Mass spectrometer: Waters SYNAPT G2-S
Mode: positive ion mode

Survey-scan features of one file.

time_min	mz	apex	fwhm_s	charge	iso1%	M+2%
20.78	149.023	7.3e2	4	-	-	-
20.80	217.107	3.5e2	3	-	-	-
20.81	110.009	4.3e2	1	-	-	-
20.81	177.127	3.2e2	5	-	-	-
20.82	235.170	3.6e2	2	-	-	-
20.83	235.167	3.5e2	7	-	-	-
20.84	279.094	4.0e2	4	-	-	-
20.84	273.167	7.8e2	2	-	-	-
20.84	121.040	3.6e2	2	-	-	-
20.87	488.271	4.4e2	1	-	-	-
20.87	217.104	3.6e2	1	-	-	-
20.89	488.265	3.7e2	5	-	-	-
20.89	401.237	3.3e2	2	-	-	-
20.89	169.133	4.5e2	2	-	-	-
20.90	185.115	5.2e2	2	-	-	-
20.91	171.147	3.6e2	1	-	-	-
20.92	279.095	4.1e2	2	-	-	-
20.93	217.107	4.0e2	1	-	-	-
20.93	488.266	3.9e2	1	-	-	-
20.93	279.092	5.7e2	8	1	19	-
20.95	161.096	7.3e2	2	-	-	-
20.96	110.009	4.3e2	1	-	-	-
20.96	194.118	4.2e2	1	-	-	-
20.97	236.170	3.7e2	2	-	-	-
21.00	185.116	3.6e2	3	-	-	-
21.02	198.939	3.9e2	1	-	-	-
21.02	232.990	4.5e2	3	-	-	-
21.02	322.211	4.7e2	1	-	-	-
21.02	682.413	3.9e2	2	-	-	-
21.03	217.105	4.3e2	5	-	-	-
21.03	68.982	4.0e2	1	-	-	-
21.03	322.215	3.7e2	3	-	-	-
21.04	279.090	5.5e2	2	-	-	-
21.07	178.086	3.2e2	1	-	-	-
21.08	682.417	6.7e2	4	-	-	-
21.08	236.168	4.2e2	1	-	-	-
21.09	194.118	3.6e2	4	-	-	-
21.10	279.093	5.9e2	1	-	-	-
21.13	235.170	5.5e2	1	-	-	-
21.13	123.080	3.8e2	3	-	-	-
